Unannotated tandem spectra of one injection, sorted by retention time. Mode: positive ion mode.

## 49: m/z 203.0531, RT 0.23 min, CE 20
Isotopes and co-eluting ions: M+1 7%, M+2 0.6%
(203.068, 100)

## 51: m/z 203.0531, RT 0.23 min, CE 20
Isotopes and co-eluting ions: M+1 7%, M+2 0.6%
(111.041, 35)
(113.025, 39)
(127.034, 63)
(143.074, 46)
(203.057, 100)

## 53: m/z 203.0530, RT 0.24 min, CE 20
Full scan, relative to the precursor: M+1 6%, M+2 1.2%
(114.072, 100)
(114.100, 7)
(114.129, 6)
(118.063, 10)

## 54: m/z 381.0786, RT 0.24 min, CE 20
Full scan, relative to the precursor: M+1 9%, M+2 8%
(203.064, 100)
(339.192, 40)
(381.080, 91)

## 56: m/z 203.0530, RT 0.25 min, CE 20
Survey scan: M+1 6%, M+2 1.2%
(105.073, 77)
(115.045, 63)
(121.067, 67)
(127.041, 100)
(133.070, 67)
(138.054, 97)
(157.018, 83)
(203.054, 90)

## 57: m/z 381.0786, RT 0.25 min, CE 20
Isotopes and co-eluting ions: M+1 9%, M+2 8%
(109.029, 36)
(137.062, 22)
(145.046, 26)
(149.111, 100)
(163.080, 56)
(215.144, 25)

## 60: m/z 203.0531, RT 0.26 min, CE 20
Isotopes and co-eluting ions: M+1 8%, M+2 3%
(142.068, 100)

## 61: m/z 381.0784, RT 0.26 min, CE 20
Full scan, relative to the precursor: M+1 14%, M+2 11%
(127.041, 62)
(145.051, 49)
(177.129, 38)
(193.147, 31)
(203.053, 100)
(222.136, 44)

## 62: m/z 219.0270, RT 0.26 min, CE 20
(101.025, 100)
(121.004, 100)
(136.100, 90)
(157.101, 86)

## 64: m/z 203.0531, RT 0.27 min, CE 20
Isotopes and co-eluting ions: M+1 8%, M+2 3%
(109.099, 100)
(115.055, 71)
(118.068, 44)
(119.084, 47)
(121.067, 93)
(138.046, 98)
(142.057, 40)
(147.086, 89)

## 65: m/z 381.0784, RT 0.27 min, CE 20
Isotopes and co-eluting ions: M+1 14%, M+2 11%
(203.049, 100)
(204.130, 86)

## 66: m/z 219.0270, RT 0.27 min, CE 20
(145.058, 90)
(161.055, 90)
(174.058, 100)

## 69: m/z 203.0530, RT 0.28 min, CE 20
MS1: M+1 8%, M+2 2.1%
(156.088, 100)
(163.103, 62)

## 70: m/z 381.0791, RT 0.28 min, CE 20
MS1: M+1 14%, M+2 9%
(120.051, 48)
(124.051, 100)
(127.037, 67)
(203.054, 80)
(237.174, 55)
(350.208, 77)

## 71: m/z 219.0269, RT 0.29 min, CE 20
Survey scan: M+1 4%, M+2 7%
(163.029, 100)
(182.086, 69)

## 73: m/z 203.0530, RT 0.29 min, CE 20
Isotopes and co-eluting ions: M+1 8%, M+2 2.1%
(101.018, 32)
(120.084, 32)
(127.021, 29)
(127.042, 74)
(144.079, 34)
(146.063, 42)
(203.054, 100)

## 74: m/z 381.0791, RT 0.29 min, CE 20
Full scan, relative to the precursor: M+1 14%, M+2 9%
(148.066, 69)
(185.095, 39)
(203.057, 37)
(205.128, 69)
(228.164, 100)

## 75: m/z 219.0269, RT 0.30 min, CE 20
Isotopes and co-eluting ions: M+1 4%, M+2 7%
(105.069, 100)
(109.066, 62)
(115.039, 59)
(119.035, 68)
(142.085, 74)

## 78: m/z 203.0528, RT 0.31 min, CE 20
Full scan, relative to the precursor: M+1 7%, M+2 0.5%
(100.051, 21)
(115.059, 37)
(130.067, 26)
(133.082, 59)
(143.073, 100)

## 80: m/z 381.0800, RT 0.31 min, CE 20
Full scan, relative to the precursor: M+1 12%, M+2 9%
(127.046, 46)
(132.093, 56)
(142.068, 100)
(147.085, 38)
(148.061, 44)
(149.108, 54)
(189.986, 38)

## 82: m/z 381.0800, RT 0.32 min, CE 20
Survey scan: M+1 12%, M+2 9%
(137.124, 41)
(147.081, 43)
(203.064, 100)

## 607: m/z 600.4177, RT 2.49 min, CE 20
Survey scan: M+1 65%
(119.082, 70)
(121.097, 100)
(123.079, 50)
(133.102, 43)
(143.083, 58)
(145.103, 67)
(157.099, 74)
(159.115, 80)
(163.135, 76)
(171.116, 48)
(172.123, 54)
(185.131, 84)
(188.119, 74)
(195.118, 78)
(197.123, 45)
(203.141, 43)
(207.117, 51)
(209.130, 41)
(233.151, 88)
(271.197, 65)
(287.194, 55)
(326.238, 52)

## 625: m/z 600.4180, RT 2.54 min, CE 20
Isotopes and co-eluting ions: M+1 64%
(107.088, 17)
(111.084, 16)
(120.091, 18)
(121.059, 20)
(135.120, 18)
(147.079, 23)
(149.089, 29)
(159.112, 17)
(161.089, 100)
(161.127, 45)
(167.104, 25)
(171.112, 37)
(173.135, 26)
(181.122, 21)
(183.118, 18)
(186.134, 17)
(195.123, 36)
(203.138, 25)
(208.136, 47)
(225.164, 48)
(247.134, 21)
(263.185, 25)

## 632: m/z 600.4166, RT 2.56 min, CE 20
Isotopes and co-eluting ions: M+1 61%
(105.067, 33)
(121.098, 44)
(133.094, 29)
(133.104, 100)
(135.071, 54)
(143.088, 41)
(160.084, 29)
(172.135, 28)
(187.143, 22)
(190.135, 41)
(207.122, 34)
(211.147, 23)
(212.116, 41)
(228.196, 73)
(233.139, 25)
(233.153, 24)
(236.162, 70)
(247.142, 32)
(264.156, 46)
(312.207, 26)
(353.244, 34)
(399.260, 26)

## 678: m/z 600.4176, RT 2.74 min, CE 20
(107.084, 68)
(109.062, 78)
(112.080, 50)
(119.080, 74)
(131.085, 43)
(145.101, 100)
(147.117, 61)
(155.107, 44)
(157.094, 60)
(157.102, 56)
(159.116, 77)
(165.088, 62)
(171.119, 81)
(185.132, 82)
(195.118, 77)
(197.132, 46)
(209.129, 78)
(221.146, 46)
(221.157, 93)
(223.150, 42)
(299.199, 43)
(600.416, 51)

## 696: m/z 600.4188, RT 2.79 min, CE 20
(109.103, 21)
(121.100, 25)
(131.090, 22)
(143.084, 22)
(144.098, 23)
(145.098, 22)
(147.086, 20)
(151.057, 24)
(157.099, 23)
(161.100, 49)
(161.131, 31)
(165.093, 51)
(166.093, 28)
(170.100, 21)
(195.117, 38)
(197.117, 22)
(207.139, 29)
(221.148, 40)
(221.160, 100)
(337.208, 37)
(352.229, 30)
(521.347, 46)

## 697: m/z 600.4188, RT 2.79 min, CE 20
(105.072, 21)
(107.083, 34)
(120.089, 26)
(121.097, 25)
(139.070, 27)
(145.098, 57)
(157.103, 34)
(159.117, 64)
(165.091, 59)
(168.101, 30)
(175.117, 69)
(185.135, 32)
(195.121, 21)
(197.136, 23)
(203.144, 36)
(209.135, 18)
(221.150, 32)
(221.160, 49)
(242.175, 37)
(265.191, 100)
(286.201, 21)
(520.342, 20)

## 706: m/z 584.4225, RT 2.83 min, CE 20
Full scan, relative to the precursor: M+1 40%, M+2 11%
(105.073, 31)
(106.078, 40)
(107.084, 35)
(109.097, 59)
(119.086, 100)
(121.093, 81)
(133.097, 31)
(135.114, 33)
(145.098, 79)
(159.085, 41)
(159.119, 52)
(167.085, 30)
(171.121, 47)
(185.124, 51)
(187.150, 43)
(189.122, 29)
(197.130, 94)
(201.165, 45)
(225.131, 37)
(277.184, 91)
(566.425, 47)
(584.431, 53)

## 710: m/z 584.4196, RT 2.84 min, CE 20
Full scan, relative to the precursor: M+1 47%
(119.087, 46)
(121.103, 52)
(133.104, 97)
(135.078, 83)
(135.113, 91)
(143.076, 57)
(147.079, 57)
(147.116, 76)
(157.102, 90)
(171.117, 49)
(172.118, 81)
(175.142, 45)
(184.123, 45)
(187.150, 100)
(198.144, 76)
(199.152, 95)
(237.162, 52)
(247.147, 72)
(255.170, 42)
(255.184, 50)
(263.158, 72)
(299.203, 90)

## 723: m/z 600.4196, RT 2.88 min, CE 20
(107.084, 29)
(133.102, 57)
(135.111, 21)
(143.087, 44)
(157.100, 38)
(165.078, 40)
(165.093, 57)
(192.111, 30)
(193.116, 21)
(203.143, 41)
(207.139, 29)
(216.130, 26)
(221.148, 100)
(221.165, 23)
(223.151, 24)
(234.156, 21)
(287.182, 21)
(325.199, 22)
(352.238, 46)
(520.357, 78)
(522.364, 21)
(584.408, 30)

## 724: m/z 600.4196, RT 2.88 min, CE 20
(119.093, 20)
(133.098, 24)
(133.108, 19)
(137.101, 25)
(159.121, 31)
(163.104, 25)
(172.121, 20)
(173.130, 28)
(183.111, 22)
(185.126, 25)
(194.108, 30)
(197.129, 31)
(203.136, 21)
(221.136, 39)
(221.148, 37)
(221.159, 41)
(274.196, 49)
(298.202, 24)
(352.245, 25)
(520.354, 100)
(521.364, 32)
(565.380, 21)

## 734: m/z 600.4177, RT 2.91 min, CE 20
(107.087, 33)
(145.100, 20)
(147.115, 28)
(157.100, 21)
(160.080, 82)
(160.092, 68)
(163.115, 18)
(165.093, 31)
(183.122, 27)
(194.105, 19)
(197.133, 21)
(210.142, 31)
(235.154, 20)
(249.167, 22)
(250.156, 100)
(274.180, 24)
(286.200, 21)
(299.200, 20)
(394.261, 94)
(434.300, 69)
(520.354, 25)
(583.418, 17)

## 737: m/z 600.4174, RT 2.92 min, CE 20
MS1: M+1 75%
(119.078, 27)
(121.101, 100)
(129.073, 24)
(131.084, 25)
(133.097, 24)
(149.066, 24)
(157.100, 38)
(158.103, 86)
(160.085, 92)
(160.092, 73)
(165.089, 22)
(169.102, 31)
(179.137, 24)
(181.118, 69)
(183.124, 50)
(203.141, 28)
(221.163, 28)
(222.150, 25)
(286.192, 53)
(297.181, 26)
(313.211, 24)
(491.350, 34)

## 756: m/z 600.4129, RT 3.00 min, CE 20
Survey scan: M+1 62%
(121.100, 45)
(123.081, 23)
(145.104, 45)
(157.104, 51)
(159.114, 100)
(161.134, 30)
(162.098, 25)
(170.115, 27)
(171.116, 54)
(173.131, 41)
(181.128, 32)
(183.123, 31)
(197.133, 30)
(203.136, 83)
(221.147, 26)
(221.160, 30)
(225.164, 24)
(239.145, 24)
(273.213, 54)
(286.191, 24)
(299.195, 29)
(583.413, 29)

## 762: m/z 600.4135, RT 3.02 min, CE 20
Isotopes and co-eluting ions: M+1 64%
(105.076, 38)
(107.085, 38)
(119.090, 44)
(123.083, 78)
(131.079, 70)
(133.106, 69)
(145.097, 44)
(145.104, 63)
(157.107, 47)
(158.111, 47)
(159.111, 46)
(160.091, 67)
(171.121, 100)
(173.138, 44)
(175.142, 63)
(185.132, 48)
(195.124, 41)
(197.131, 70)
(209.133, 63)
(212.138, 54)
(223.144, 42)
(284.152, 39)

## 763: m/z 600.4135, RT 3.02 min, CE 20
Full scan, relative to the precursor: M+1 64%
(119.084, 96)
(123.081, 26)
(133.092, 71)
(143.090, 48)
(145.106, 99)
(147.122, 30)
(155.108, 36)
(157.106, 39)
(159.118, 56)
(173.129, 53)
(181.130, 32)
(183.112, 29)
(195.120, 34)
(197.128, 38)
(197.236, 54)
(209.140, 41)
(221.146, 100)
(221.162, 43)
(225.162, 45)
(249.159, 50)
(251.173, 39)
(352.262, 28)

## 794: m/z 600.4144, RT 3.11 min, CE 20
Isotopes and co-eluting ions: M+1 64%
(136.130, 14)
(139.114, 30)
(145.066, 13)
(145.103, 15)
(155.106, 14)
(157.105, 20)
(159.083, 20)
(159.118, 32)
(160.088, 100)
(161.100, 22)
(171.113, 13)
(171.126, 15)
(179.141, 27)
(181.120, 24)
(183.118, 40)
(197.131, 49)
(221.154, 37)
(222.147, 20)
(261.166, 16)
(365.230, 43)
(520.349, 14)
(528.602, 23)

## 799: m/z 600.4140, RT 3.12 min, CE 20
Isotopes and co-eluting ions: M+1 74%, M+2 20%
(107.086, 22)
(113.065, 27)
(125.093, 24)
(145.105, 21)
(147.126, 25)
(159.088, 19)
(160.087, 100)
(165.090, 51)
(169.101, 18)
(181.119, 27)
(209.130, 29)
(222.146, 23)
(233.160, 23)
(234.169, 55)
(271.175, 18)
(299.194, 19)
(352.185, 46)
(359.960, 29)
(365.244, 18)
(390.266, 42)
(427.288, 32)
(583.404, 39)

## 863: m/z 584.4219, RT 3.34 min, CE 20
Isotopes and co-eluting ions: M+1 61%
(113.095, 30)
(117.074, 62)
(119.087, 53)
(133.099, 38)
(145.103, 50)
(147.116, 34)
(157.099, 61)
(160.078, 34)
(160.097, 100)
(169.098, 38)
(185.139, 47)
(197.124, 33)
(197.136, 40)
(208.120, 67)
(209.131, 56)
(223.145, 31)
(246.154, 30)
(260.176, 54)
(286.200, 55)
(364.251, 35)
(399.272, 38)
(425.301, 35)

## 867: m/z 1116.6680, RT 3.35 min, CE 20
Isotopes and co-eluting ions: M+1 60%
(127.040, 4)
(145.047, 6)
(145.055, 4)
(163.061, 39)
(164.060, 4)
(243.198, 4)
(259.202, 7)
(261.221, 9)
(325.097, 6)
(325.115, 9)
(333.240, 9)
(335.258, 45)
(336.261, 8)
(337.275, 12)
(595.450, 8)
(595.472, 16)
(596.477, 6)
(613.480, 100)
(614.487, 41)
(615.477, 6)
(775.536, 3)
(1116.668, 14)

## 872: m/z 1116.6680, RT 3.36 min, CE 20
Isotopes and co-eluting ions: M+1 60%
(145.053, 11)
(163.060, 31)
(243.208, 3)
(259.202, 4)
(259.215, 3)
(261.220, 9)
(325.111, 14)
(326.121, 3)
(333.235, 8)
(335.256, 54)
(336.251, 4)
(336.264, 7)
(337.272, 11)
(595.464, 25)
(596.470, 9)
(613.482, 100)
(614.486, 36)
(615.483, 8)
(1116.673, 16)

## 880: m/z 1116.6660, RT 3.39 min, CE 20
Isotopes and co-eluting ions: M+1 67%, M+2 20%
(127.036, 5)
(145.044, 8)
(145.052, 17)
(162.132, 8)
(163.062, 33)
(259.203, 10)
(261.212, 6)
(261.229, 8)
(262.214, 6)
(325.102, 8)
(325.121, 14)
(333.237, 9)
(335.260, 58)
(336.253, 5)
(337.259, 5)
(337.277, 6)
(595.452, 9)
(595.490, 22)
(613.480, 100)
(614.482, 48)
(615.442, 8)
(1116.680, 15)

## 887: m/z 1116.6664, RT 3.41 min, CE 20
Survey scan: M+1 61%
(119.081, 12)
(145.103, 5)
(163.062, 59)
(169.090, 6)
(175.143, 7)
(259.207, 10)
(261.194, 10)
(261.215, 5)
(317.261, 6)
(325.107, 17)
(334.256, 10)
(335.253, 66)
(336.261, 41)
(337.288, 9)
(365.267, 10)
(430.173, 9)
(595.467, 16)
(595.493, 6)
(613.480, 100)
(614.461, 17)
(614.504, 23)
(1018.378, 12)

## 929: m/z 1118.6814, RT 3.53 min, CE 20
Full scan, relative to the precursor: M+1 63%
(127.041, 4)
(145.049, 8)
(163.061, 28)
(261.222, 6)
(325.115, 14)
(335.256, 28)
(336.260, 9)
(337.271, 32)
(338.277, 5)
(597.489, 24)
(598.479, 4)
(598.496, 8)
(615.495, 100)
(616.501, 40)
(617.508, 8)
(1118.669, 11)

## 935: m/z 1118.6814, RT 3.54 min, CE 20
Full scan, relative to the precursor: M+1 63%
(127.040, 4)
(145.050, 11)
(163.062, 28)
(261.223, 6)
(325.113, 12)
(335.257, 32)
(336.264, 5)
(337.275, 32)
(338.269, 4)
(338.284, 3)
(339.286, 5)
(597.488, 24)
(598.490, 6)
(615.498, 100)
(616.502, 38)
(617.509, 9)
(1118.688, 15)

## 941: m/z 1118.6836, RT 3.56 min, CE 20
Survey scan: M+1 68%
(127.041, 4)
(145.053, 7)
(163.061, 31)
(261.223, 6)
(325.112, 10)
(325.126, 4)
(333.243, 3)
(335.258, 31)
(336.264, 5)
(337.274, 33)
(338.275, 5)
(339.288, 3)
(523.455, 3)
(597.489, 18)
(598.490, 7)
(615.496, 100)
(616.503, 37)
(617.498, 7)
(1118.691, 17)

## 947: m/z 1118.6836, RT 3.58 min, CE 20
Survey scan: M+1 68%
(127.040, 4)
(145.044, 6)
(163.059, 33)
(261.223, 8)
(325.109, 9)
(335.249, 10)
(335.264, 19)
(336.258, 3)
(337.265, 17)
(337.279, 19)
(339.288, 4)
(597.471, 9)
(597.490, 19)
(598.494, 6)
(615.495, 100)
(616.500, 57)
(617.504, 5)
(777.529, 3)
(778.529, 5)
(1118.683, 11)

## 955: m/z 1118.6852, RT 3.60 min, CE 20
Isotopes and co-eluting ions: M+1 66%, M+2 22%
(127.044, 5)
(163.059, 30)
(163.068, 8)
(193.156, 3)
(241.193, 5)
(243.220, 9)
(261.223, 6)
(289.808, 3)
(325.110, 11)
(325.128, 3)
(335.260, 31)
(337.277, 24)
(339.295, 4)
(597.469, 6)
(597.500, 19)
(598.515, 4)
(615.498, 100)
(616.478, 20)
(616.510, 21)
(617.496, 5)
(617.538, 3)

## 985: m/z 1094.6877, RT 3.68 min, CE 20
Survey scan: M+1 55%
(145.048, 19)
(163.057, 17)
(163.064, 19)
(243.210, 6)
(257.238, 18)
(261.213, 16)
(261.230, 14)
(313.275, 100)
(314.277, 20)
(317.244, 10)
(325.109, 14)
(335.257, 83)
(336.270, 7)
(518.452, 10)
(573.501, 47)
(574.471, 9)
(574.502, 9)
(591.499, 93)
(591.537, 7)
(592.490, 21)
(753.553, 9)
(1094.702, 14)

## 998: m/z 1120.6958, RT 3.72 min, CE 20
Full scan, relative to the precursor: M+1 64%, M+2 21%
(127.039, 4)
(145.049, 7)
(163.062, 40)
(261.224, 5)
(325.113, 12)
(335.246, 3)
(335.264, 10)
(337.246, 6)
(337.275, 53)
(338.279, 12)
(339.287, 16)
(561.445, 5)
(599.504, 41)
(600.505, 14)
(617.510, 100)
(618.517, 56)
(619.538, 5)
(1120.679, 8)

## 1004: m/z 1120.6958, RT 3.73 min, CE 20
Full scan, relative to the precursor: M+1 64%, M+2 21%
(145.050, 5)
(163.062, 35)
(194.208, 5)
(261.221, 4)
(325.112, 10)
(335.262, 8)
(337.272, 44)
(338.275, 7)
(338.755, 3)
(339.292, 13)
(599.477, 14)
(599.506, 34)
(600.500, 21)
(617.512, 100)
(618.517, 42)
(619.513, 13)

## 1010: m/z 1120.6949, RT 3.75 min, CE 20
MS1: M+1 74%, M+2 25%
(127.036, 6)
(145.049, 21)
(163.059, 42)
(244.214, 6)
(261.219, 6)
(325.108, 14)
(325.124, 12)
(335.260, 28)
(337.272, 61)
(338.272, 8)
(339.287, 31)
(340.286, 7)
(505.372, 9)
(599.501, 51)
(600.507, 32)
(600.527, 13)
(617.506, 100)
(617.532, 40)
(618.505, 39)
(618.532, 15)
(619.508, 9)
(1120.686, 33)

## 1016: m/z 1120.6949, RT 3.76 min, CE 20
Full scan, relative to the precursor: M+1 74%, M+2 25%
(163.057, 13)
(163.069, 11)
(165.136, 7)
(167.141, 6)
(187.150, 6)
(243.212, 9)
(261.221, 13)
(325.120, 17)
(335.255, 9)
(335.270, 10)
(337.268, 28)
(337.295, 7)
(339.281, 14)
(599.475, 9)
(599.512, 28)
(617.510, 100)
(618.492, 15)
(618.525, 27)
(619.513, 9)
(761.550, 5)
(762.581, 11)
(1120.702, 6)

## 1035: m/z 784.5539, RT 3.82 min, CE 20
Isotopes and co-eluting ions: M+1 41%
(147.120, 6)
(149.135, 8)
(184.076, 100)
(185.076, 42)
(186.078, 6)
(186.087, 5)
(243.210, 10)
(261.226, 26)
(313.244, 7)
(313.275, 93)
(314.282, 20)
(335.257, 65)
(336.255, 5)
(336.266, 11)
(337.259, 6)
(573.458, 12)
(573.488, 40)
(574.495, 17)
(575.507, 5)
(591.492, 20)
(782.510, 5)
(782.572, 14)

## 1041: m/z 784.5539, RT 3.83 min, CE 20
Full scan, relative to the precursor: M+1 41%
(109.108, 6)
(129.054, 5)
(184.076, 95)
(185.076, 40)
(186.068, 9)
(186.087, 8)
(261.225, 28)
(313.116, 5)
(313.272, 100)
(314.273, 24)
(318.249, 6)
(335.259, 68)
(336.246, 11)
(336.266, 12)
(337.260, 6)
(573.456, 14)
(573.487, 45)
(574.477, 17)
(575.500, 10)
(591.498, 16)
(782.549, 6)
(782.587, 5)

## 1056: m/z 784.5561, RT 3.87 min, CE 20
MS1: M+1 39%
(184.073, 100)
(185.075, 26)
(185.085, 6)
(186.078, 24)
(231.106, 13)
(243.217, 4)
(261.210, 7)
(261.224, 6)
(313.282, 23)
(314.271, 4)
(314.288, 13)
(335.248, 6)
(335.262, 20)
(336.258, 4)
(573.488, 16)
(574.475, 4)
(591.456, 5)
(599.475, 7)
(782.550, 25)

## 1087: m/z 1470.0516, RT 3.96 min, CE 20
(184.074, 17)
(756.550, 100)
(757.556, 43)
(758.557, 4)
(1470.048, 10)

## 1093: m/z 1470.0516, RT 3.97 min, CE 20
(184.067, 4)
(184.075, 14)
(756.552, 100)
(757.556, 39)
(758.540, 4)
(783.567, 3)
(1470.053, 10)

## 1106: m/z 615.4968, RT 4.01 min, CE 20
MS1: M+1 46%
(109.100, 15)
(110.069, 19)
(112.122, 14)
(123.117, 21)
(133.103, 15)
(145.104, 27)
(148.124, 18)
(152.153, 18)
(159.121, 14)
(213.161, 18)
(261.226, 72)
(333.229, 19)
(335.253, 83)
(337.275, 100)
(340.292, 15)
(352.292, 14)
(403.335, 16)
(411.351, 19)
(518.383, 41)
(524.451, 16)
(597.473, 39)
(598.486, 50)

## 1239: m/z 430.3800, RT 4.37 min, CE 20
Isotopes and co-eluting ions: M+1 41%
(121.066, 7)
(136.084, 3)
(136.091, 6)
(137.098, 11)
(164.084, 29)
(165.092, 100)
(165.162, 4)
(166.091, 3)
(166.102, 8)
(177.102, 5)
(205.116, 4)
(205.127, 4)
(430.375, 25)

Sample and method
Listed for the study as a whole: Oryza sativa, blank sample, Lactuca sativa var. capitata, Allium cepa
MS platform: Waters Xevo G2 Q-Tof
This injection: tissue: fruit storage parenchyma(fruit flesh); organism: Cucurbita maxima
Study: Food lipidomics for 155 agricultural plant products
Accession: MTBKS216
